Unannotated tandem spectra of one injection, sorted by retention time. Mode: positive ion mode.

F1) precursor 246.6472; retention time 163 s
m/z	Intensität
232.138	999
120.079	658
86.095	629
197.101	442
140.080	324
158.091	292
115.085	285
70.064	254
112.085	248
173.090	206
175.117	198
95.059	197
116.069	183
215.112	161
138.057	116
155.081	109
166.084	107
127.085	106
152.080	104
172.107	96
169.106	96
233.141	88
124.085	82
214.128	74
180.077	73
69.069	64
100.049	64
130.096	63

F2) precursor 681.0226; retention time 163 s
m/z	Intensität
155.080	999
127.085	618
380.224	263
126.053	240
252.132	222
195.111	212
70.064	205
244.127	153
98.059	153
129.100	147
629.664	130
226.116	129
283.173	128
167.116	118
349.183	109
630.001	101
156.083	97
629.331	89
477.270	85
283.137	77
186.122	66
597.310	62
128.088	57
198.122	54
381.226	51
253.134	46
266.111	45
679.338	44

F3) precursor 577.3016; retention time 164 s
m/z	Intensität
155.080	999
127.085	808
500.265	269
252.132	238
403.214	213
70.064	176
244.126	176
403.717	158
500.765	155
195.111	154
126.053	148
451.741	130
156.083	104
213.121	100
129.101	98
167.116	92
354.688	92
349.183	91
551.287	89
203.101	87
226.117	80
98.059	76
452.243	72
128.087	67
380.226	55
198.123	55
483.263	53
283.138	50

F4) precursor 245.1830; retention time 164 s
m/z	Intensität
232.138	999
120.079	762
86.095	581
112.086	433
197.101	399
115.085	378
140.080	367
158.091	334
116.069	253
95.059	244
175.117	240
70.064	235
173.091	211
215.111	169
155.079	133
166.084	121
138.055	116
127.085	114
172.106	112
124.086	101
103.053	96
169.107	91
214.127	86
152.080	85
180.075	84
69.069	84
100.049	77
200.104	74

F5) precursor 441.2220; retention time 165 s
m/z	Intensität
130.048	999
266.111	814
147.074	709
84.043	688
241.080	646
283.137	554
186.086	394
183.147	320
168.074	317
70.064	288
258.104	272
308.192	225
127.085	197
169.059	197
129.065	193
155.079	190
240.096	186
220.108	183
238.120	181
265.127	178
280.199	172
380.188	170
101.070	163
110.070	151
167.116	147
252.129	146
257.120	146
363.161	145

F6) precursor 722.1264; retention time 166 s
m/z	Intensität
155.080	999
244.127	699
127.085	630
380.223	451
129.100	288
70.064	253
252.132	252
126.054	236
195.111	227
283.173	226
226.117	220
147.075	202
283.138	189
477.274	183
167.115	157
623.340	143
186.122	131
245.129	117
341.059	104
574.327	97
349.182	95
98.058	94
720.385	93
381.227	86
325.065	82
420.220	80
266.112	78
662.348	77

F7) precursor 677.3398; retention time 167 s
m/z	Intensität
155.080	999
127.085	638
380.223	575
244.126	514
226.116	429
623.344	419
70.064	404
129.100	365
195.111	357
283.173	346
252.131	329
283.137	323
126.053	314
157.095	310
167.116	208
477.273	194
98.059	192
186.122	178
409.227	177
457.751	175
526.290	173
266.113	167
624.344	160
185.090	159
115.084	151
312.177	150
360.699	149
349.183	144

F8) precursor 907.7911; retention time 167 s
m/z	Intensität
907.790	999
244.126	905
380.224	377
157.095	347
598.817	313
457.753	273
720.393	261
185.090	245
623.342	208
817.446	197
226.117	185
283.173	184
283.137	167
599.319	157
155.080	155
477.273	154
458.254	132
147.075	125
762.869	124
763.373	123
195.111	122
409.226	112
574.326	111
467.254	103
245.129	102
127.085	102
818.447	98
526.291	91

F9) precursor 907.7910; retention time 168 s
m/z	Intensität
907.790	999
244.127	969
380.225	457
157.096	400
720.394	303
598.818	276
623.343	274
226.116	249
185.090	245
283.174	229
457.753	222
817.447	219
283.137	219
599.318	214
155.080	198
477.275	179
762.870	150
763.373	145
129.100	140
195.111	138
126.054	137
70.064	135
147.075	135
409.229	133
574.326	130
458.254	130
467.256	129
245.130	126

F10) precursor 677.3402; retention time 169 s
m/z	Intensität
155.080	999
127.085	766
380.225	633
226.117	614
283.136	511
283.174	480
70.064	476
157.096	473
126.053	453
129.101	443
195.110	423
244.127	390
252.132	341
623.345	311
185.091	244
477.275	242
167.116	229
266.110	198
98.059	188
381.228	179
349.184	178
186.121	170
624.345	148
198.121	133
662.346	129
409.227	121
115.085	120
420.220	119

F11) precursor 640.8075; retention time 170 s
m/z	Intensität
203.100	999
266.110	248
70.064	220
155.080	165
283.137	163
226.115	144
204.104	134
363.165	125
380.218	118
244.126	109
493.268	105
335.168	105
127.086	104
101.069	103
110.070	84
243.108	83
129.101	82
198.087	79
126.052	79
84.043	76
313.150	75
252.131	73
326.144	72
186.085	67
308.195	66
167.114	66
185.093	65
533.266	65

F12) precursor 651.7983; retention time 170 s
m/z	Intensität
203.101	999
70.064	537
244.126	519
283.136	458
129.101	449
380.227	448
155.080	426
266.112	417
226.119	413
283.173	348
127.086	299
126.053	280
195.110	277
559.255	266
198.121	186
101.069	184
157.095	183
212.136	175
204.102	165
138.053	163
227.123	159
477.272	159
98.059	156
110.070	153
213.120	150
168.075	147
323.166	147
163.037	142

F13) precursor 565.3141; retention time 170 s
m/z	Intensität
244.127	999
208.106	425
451.260	411
347.693	331
322.173	320
396.218	305
195.111	291
147.074	290
126.054	273
70.064	270
339.198	266
129.100	261
354.210	240
226.116	229
556.308	228
209.089	224
186.123	216
548.308	204
214.068	196
227.101	181
348.194	170
323.172	152
110.072	150
383.226	140
155.079	139
127.085	132
321.192	131
167.114	123

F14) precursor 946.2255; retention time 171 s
m/z	Intensität
226.116	999
244.127	796
155.079	744
694.378	649
380.225	575
157.096	492
283.174	449
283.136	440
185.090	415
70.064	338
347.693	294
129.101	293
451.261	291
127.085	290
126.054	288
354.176	274
198.122	251
252.133	250
495.766	250
297.153	246
477.270	220
467.259	215
944.670	207
946.224	207
944.469	203
695.379	201
496.266	200
943.467	195

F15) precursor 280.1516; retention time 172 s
m/z	Intensität
221.078	999
177.053	455
145.027	357
206.057	114
234.159	101
222.085	83
110.068	66
120.080	65
121.073	54
84.078	46
149.060	45
117.032	44
178.057	41
207.060	39
235.144	38
166.084	35
96.044	33
70.065	32
178.087	31
134.035	28
278.133	28
262.105	26
232.134	25
278.095	24
233.161	22
108.079	22
160.072	21

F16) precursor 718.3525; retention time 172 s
m/z	Intensität
482.219	999
284.157	931
266.147	900
502.281	810
383.152	802
167.079	586
500.228	552
185.091	522
365.142	499
155.080	474
613.308	440
397.240	438
464.207	418
226.116	406
70.064	317
157.097	302
718.354	277
256.164	276
454.227	268
127.085	266
483.221	265
129.101	243
244.129	233
436.212	229
595.298	227
238.153	224
369.245	219
401.166	218

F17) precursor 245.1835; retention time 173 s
m/z	Intensität
86.095	999
134.059	243
135.043	200
124.989	187
225.103	117
202.077	114
187.094	108
163.037	104
174.091	101
159.093	85
188.067	84
117.032	81
231.084	81
243.141	77
108.043	68
216.094	66
107.073	66
217.071	65
230.113	61
243.106	59
227.095	58
200.068	55
200.107	54
168.056	53
185.011	53
161.011	50
133.076	49
215.085	49

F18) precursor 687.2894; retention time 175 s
m/z	Intensität
136.074	999
249.157	775
277.151	517
279.095	286
248.085	277
411.146	248
133.059	171
251.100	162
250.160	116
137.077	98
278.155	92
231.059	89
687.290	77
555.238	70
412.150	66
393.136	58
440.213	57
394.122	50
86.095	49
280.097	48
233.091	47
392.177	45
230.075	44
249.089	40
226.117	33
524.227	28
70.064	27
252.104	27

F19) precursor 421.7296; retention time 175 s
m/z	Intensität
129.101	999
213.085	413
185.090	398
240.130	330
115.085	299
84.079	208
342.124	189
350.694	177
271.148	147
70.063	112
110.069	106
130.105	96
222.121	96
357.213	95
351.195	94
373.171	93
143.080	92
420.183	92
217.076	88
86.093	84
245.069	78
136.076	77
120.081	76
278.112	76
419.149	75
359.263	72
132.102	71
337.146	70

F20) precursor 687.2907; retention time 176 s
m/z	Intensität
136.074	999
249.157	633
277.151	437
411.146	252
226.117	230
279.095	218
70.064	211
248.084	184
133.059	153
251.102	153
155.080	138
283.139	133
250.162	124
231.058	120
129.101	107
244.126	107
115.085	104
137.076	100
86.094	98
127.084	98
380.190	92
169.093	90
126.053	85
101.069	83
198.121	82
157.096	81
451.225	80
141.100	79

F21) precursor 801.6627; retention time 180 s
m/z	Intensität
155.079	999
127.085	743
226.116	723
656.009	593
656.344	505
451.261	452
70.064	420
252.132	387
354.173	365
514.244	365
183.147	364
126.054	327
656.677	303
349.182	301
195.111	276
548.307	231
674.319	221
337.145	207
115.084	200
354.209	199
623.995	189
101.070	183
514.747	183
129.101	178
167.116	177
520.250	176
450.215	165
323.169	159

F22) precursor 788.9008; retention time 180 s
m/z	Intensität
226.116	999
155.080	760
451.261	414
127.085	396
70.064	318
252.132	302
297.152	269
266.110	250
198.121	223
349.183	221
354.172	217
610.660	210
115.085	192
610.322	179
126.053	174
708.372	169
213.121	158
674.318	158
195.111	147
283.137	135
169.095	130
101.070	128
244.127	127
337.150	127
323.171	123
227.120	121
610.991	121
452.266	115

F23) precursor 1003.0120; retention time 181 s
m/z	Intensität
155.080	999
127.084	689
226.116	609
1003.012	538
451.258	490
914.981	445
915.480	424
266.111	397
252.132	380
354.173	371
476.243	309
126.053	309
297.151	273
335.167	271
70.064	237
204.083	236
349.180	220
448.247	220
380.223	208
942.468	192
477.276	184
915.979	181
213.122	177
244.127	171
727.370	168
941.979	166
916.478	157
195.111	155

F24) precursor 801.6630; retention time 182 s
m/z	Intensität
391.193	999
278.110	752
250.116	595
155.080	353
411.147	272
656.343	263
226.115	262
392.194	224
656.008	194
136.074	169
451.263	157
248.086	149
514.247	148
279.099	142
524.228	141
126.053	138
656.675	136
252.129	134
363.198	134
127.086	129
249.160	127
195.112	121
277.153	116
349.181	111
354.175	109
554.257	105
183.146	96
251.120	90

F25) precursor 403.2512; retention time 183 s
m/z	Intensität
173.127	999
86.095	473
201.121	159
203.137	99
174.130	92
128.105	46
136.074	42
87.098	32
199.179	28
272.169	26

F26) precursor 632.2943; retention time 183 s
m/z	Intensität
203.101	999
266.110	739
363.162	362
335.168	267
448.251	209
476.245	192
70.064	171
267.113	98
364.164	98
204.104	87
243.105	85
458.192	85
533.264	80
586.250	76
477.246	74
449.249	69
240.095	66
336.170	66
101.069	62
314.138	62
186.087	54
238.119	54
313.148	51
371.164	51
550.289	49
257.122	47
244.128	45
129.065	42

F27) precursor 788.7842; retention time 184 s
m/z	Intensität
548.225	999
661.307	625
433.200	490
304.159	453
175.118	346
173.054	328
549.228	300
739.796	284
788.784	258
740.297	254
543.163	251
230.075	238
662.310	220
671.219	189
155.080	174
525.152	140
345.101	140
314.096	138
226.116	130
286.102	129
145.059	125
731.288	123
740.796	111
213.122	107
414.123	100
185.055	99
653.206	97
730.791	97

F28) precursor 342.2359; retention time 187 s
m/z	Intensität
86.095	999
116.069	974
199.178	581
70.064	103
229.152	98
110.069	79
227.174	62
340.116	58
340.149	52
129.100	50
117.073	46
87.098	46
163.036	45
200.179	42
281.042	39
112.085	37
187.142	36
120.079	35
181.096	34
227.105	27
278.107	26
279.122	25
230.135	25
282.105	25
298.156	24
105.070	24
81.035	24
298.112	24

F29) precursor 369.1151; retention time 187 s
m/z	Intensität
163.037	999
177.053	746
145.027	691
117.032	163
135.042	128
164.040	107
149.058	106
146.030	88
178.058	64
110.069	30
89.037	28
114.127	25

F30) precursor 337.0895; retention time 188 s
m/z	Intensität
163.038	999
135.043	161
145.027	149
164.041	75
147.043	69
117.033	63
204.101	42
337.093	24
136.046	22
111.044	22

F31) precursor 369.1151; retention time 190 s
m/z	Intensität
177.053	999
145.027	580
117.032	105
178.056	101
149.058	83
146.030	58

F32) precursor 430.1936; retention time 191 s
m/z	Intensität
136.074	999
192.100	583
166.085	256
237.122	222
120.079	139
267.132	130
137.078	97
202.086	89
193.103	80
187.144	76
119.048	48
221.127	45
265.116	42
91.053	41
238.125	38
249.122	38
215.137	37
74.058	36
268.137	31
174.089	27
203.086	26
167.088	26
175.086	21
186.089	20
230.078	20

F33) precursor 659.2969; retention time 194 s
m/z	Intensität
202.081	999
365.142	457
136.074	363
249.157	121
320.122	111
366.145	96
185.054	95
203.083	91
174.086	78
157.059	58
295.162	58
337.148	57
277.152	56
478.227	48
433.205	42
115.049	30
86.096	30
167.044	29
137.077	27
348.116	25
182.081	24
250.160	22

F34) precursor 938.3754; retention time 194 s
m/z	Intensität
185.163	999
938.374	747
548.226	691
213.158	539
661.307	300
433.201	263
808.374	253
304.159	201
832.300	196
175.117	190
549.228	181
889.388	168
889.888	150
86.095	147
832.801	143
783.311	136
186.167	123
783.818	116
809.373	107
936.436	106
300.188	102
415.215	97
214.161	87
662.308	85
784.312	70
432.130	68
203.064	67
929.365	65

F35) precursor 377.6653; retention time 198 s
m/z	Intensität
233.163	999
120.079	526
86.096	395
351.095	261
116.069	233
279.168	213
333.141	205
319.145	202
234.165	156
186.083	135
121.086	121
148.075	109
295.138	102
165.099	101
369.154	100
304.137	97
310.145	93
376.128	90
177.059	88
296.129	88
298.140	87
286.128	85
311.132	85
368.660	85
110.068	83
233.082	82
225.110	81
163.034	80

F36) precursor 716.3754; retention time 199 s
m/z	Intensität
298.173	999
280.164	897
496.235	847
185.091	711
383.152	663
167.080	624
500.303	615
365.142	554
514.247	551
627.328	480
411.257	365
478.225	331
383.261	291
157.097	269
609.317	235
716.377	233
86.095	221
401.164	219
501.306	195
486.253	194
468.241	192
497.239	190
628.331	190
299.177	187
270.180	180
281.168	178
296.122	169
515.247	158

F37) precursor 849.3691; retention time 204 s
m/z	Intensität
292.127	999
420.184	710
136.074	484
181.096	246
264.132	245
849.369	243
583.245	229
558.249	189
293.129	182
421.187	163
540.240	160
375.163	159
684.291	157
275.101	153
403.159	131
267.132	127
393.173	122
101.070	117
257.122	102
376.148	99
247.106	90
584.247	82
555.249	81
309.153	75
666.280	75
523.217	67
685.295	67
831.358	64

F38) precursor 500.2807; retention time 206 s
m/z	Intensität
285.183	999
239.177	403
286.186	287
311.089	224
303.192	134
211.147	126
229.120	110
267.172	108
257.188	103
129.102	95
197.131	89
183.114	87
130.048	84
120.078	83
127.038	76
147.075	66
498.216	66
240.182	63
145.101	61
159.115	60
145.048	58
163.037	57
84.079	55
239.144	54
169.099	53
321.205	53
177.090	53
188.070	52

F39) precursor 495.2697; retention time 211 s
m/z	Intensität
173.127	999
254.160	306
237.134	272
86.096	255
120.080	172
185.100	133
70.064	115
174.131	115
384.200	104
195.111	103
199.070	99
201.120	95
166.084	81
363.189	80
454.273	79
126.054	77
113.070	73
401.229	71
250.108	69
189.086	62
259.151	61
238.139	60
181.061	58
389.203	57
157.096	56
217.081	56
373.232	55
110.070	55

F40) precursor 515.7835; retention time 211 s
m/z	Intensität
163.038	999
157.133	512
86.095	286
120.080	286
237.132	219
136.077	182
514.181	142
145.028	130
110.070	128
254.158	123
201.122	115
129.102	105
70.062	100
233.166	92
195.112	88
226.156	87
166.060	83
286.145	82
177.056	81
209.135	77
325.096	77
273.138	76
107.049	76
229.121	76
158.135	69
350.215	68
129.065	66
173.129	66

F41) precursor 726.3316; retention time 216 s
m/z	Intensität
129.101	999
726.333	420
240.133	254
226.117	208
294.179	191
244.127	177
213.086	123
344.124	109
84.080	101
544.203	100
423.220	72
545.202	70
355.158	69
136.074	66
415.160	64
130.103	63
163.039	59
86.095	58
258.141	57
227.104	54
209.089	53
201.083	52
536.298	49
120.079	47
585.252	47
102.055	46
516.213	45
405.210	44

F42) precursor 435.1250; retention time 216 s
m/z	Intensität
81.033	999
243.062	411
110.070	217
147.043	172
163.039	172
197.057	170
169.062	163
215.074	161
136.075	159
193.050	153
82.035	143
244.067	142
120.080	142
175.037	118
433.307	116
129.100	101
187.074	101
173.094	96
201.056	91
263.139	90
131.048	87
433.143	85
433.210	81
162.099	79
146.062	76
130.063	72
86.096	72
95.011	72

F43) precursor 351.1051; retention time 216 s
m/z	Intensität
177.054	999
145.027	522
120.079	141
269.190	118
110.068	101
159.094	94
251.180	93
149.059	85
151.068	73
117.032	72
161.099	64
202.083	62
171.113	61
111.042	59
192.096	59
165.102	56
293.134	56
315.190	54
163.038	53
349.117	53
146.032	53
228.105	52
273.075	52
187.076	50
168.070	50
306.112	50
209.131	49
257.100	49

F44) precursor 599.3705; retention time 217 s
m/z	Intensität
286.174	999
187.143	506
215.137	453
183.147	421
211.143	343
287.176	161
163.037	92
184.151	85
70.064	79
385.239	76
597.298	74
189.122	71
212.146	68
597.231	65
597.184	64
188.148	49
110.072	48
201.120	42
596.207	39
216.138	38
362.679	37
101.069	37
314.205	36
295.105	35
120.081	34
226.121	34
365.098	34
203.069	33

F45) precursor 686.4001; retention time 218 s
m/z	Intensität
286.174	999
284.159	640
302.169	432
211.143	245
183.148	211
401.237	190
287.178	180
285.162	113
189.086	113
86.095	103
171.076	79
373.243	75
189.122	74
303.172	70
385.244	47
402.239	42
256.164	37
212.146	34
184.152	32
70.065	32
185.164	31
161.090	30
686.398	26

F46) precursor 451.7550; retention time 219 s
m/z	Intensität
173.127	999
254.160	388
237.134	210
185.101	169
86.095	161
401.226	128
373.230	107
195.111	103
302.170	97
174.130	94
259.154	83
384.201	75
201.122	74
128.106	70
120.080	58
70.064	55
194.128	55
255.162	54
113.070	50
449.235	44
157.096	42
217.132	41
356.206	39
212.138	37
402.228	37
332.168	36
118.085	33
238.136	30

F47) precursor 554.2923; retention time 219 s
m/z	Intensität
389.215	999
279.132	935
195.112	664
120.080	605
376.183	601
181.115	447
292.163	387
219.147	360
126.054	325
486.268	275
70.064	260
390.217	252
473.237	248
361.220	214
377.186	205
244.136	200
167.117	177
280.136	149
121.084	142
458.273	135
247.142	125
136.074	103
441.247	101
474.235	94
293.165	89
472.248	89
341.179	79
220.154	77

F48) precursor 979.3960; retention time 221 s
m/z	Intensität
500.303	999
203.139	919
86.095	868
582.246	715
298.174	612
280.162	524
167.079	473
254.112	460
697.272	457
587.333	445
339.164	411
411.256	388
185.091	374
796.336	374
311.168	348
408.186	324
453.205	316
359.118	308
228.133	301
227.173	294
609.313	273
244.092	265
199.180	235
229.153	220
501.304	209
869.332	202
272.126	198
385.205	198

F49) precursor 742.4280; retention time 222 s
m/z	Intensität
211.143	999
310.210	894
425.236	477
312.154	457
183.148	395
524.304	395
528.334	361
423.293	183
311.214	176
525.307	136
187.107	130
212.146	128
213.158	121
426.239	120
529.338	119
637.386	118
282.216	118
215.101	114
185.164	83
313.156	81
397.242	80
395.299	79
496.310	79
424.296	51
638.389	47
538.319	46
70.064	44
318.200	43

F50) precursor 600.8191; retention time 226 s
m/z	Intensität
116.070	999
297.191	822
212.101	776
472.251	698
333.682	632
569.304	625
438.232	576
285.157	555
155.081	511
226.118	467
444.257	459
535.283	440
195.112	400
323.168	369
420.220	366
126.054	362
570.309	324
473.254	303
240.170	302
70.064	300
212.140	287
341.180	286
172.108	285
120.080	238
359.166	231
382.211	220
439.230	220
517.274	218

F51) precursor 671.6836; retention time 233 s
m/z	Intensität
263.137	999
664.859	194
264.140	180
323.169	168
573.788	164
70.064	142
574.290	107
252.131	105
665.363	101
212.138	97
226.118	78
665.863	72
101.069	72
195.111	63
166.086	63
265.143	62
496.758	58
574.789	57
622.317	53
585.298	52
181.095	48
434.274	47
120.079	45
126.053	44
209.090	41
669.335	40
217.130	39
497.253	38

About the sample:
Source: Homo sapiens
Acquired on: maXis
Material: saliva
Time: time point 4
Extract: methanol
Dataset: SEED - Saliva Metabolomics
MassIVE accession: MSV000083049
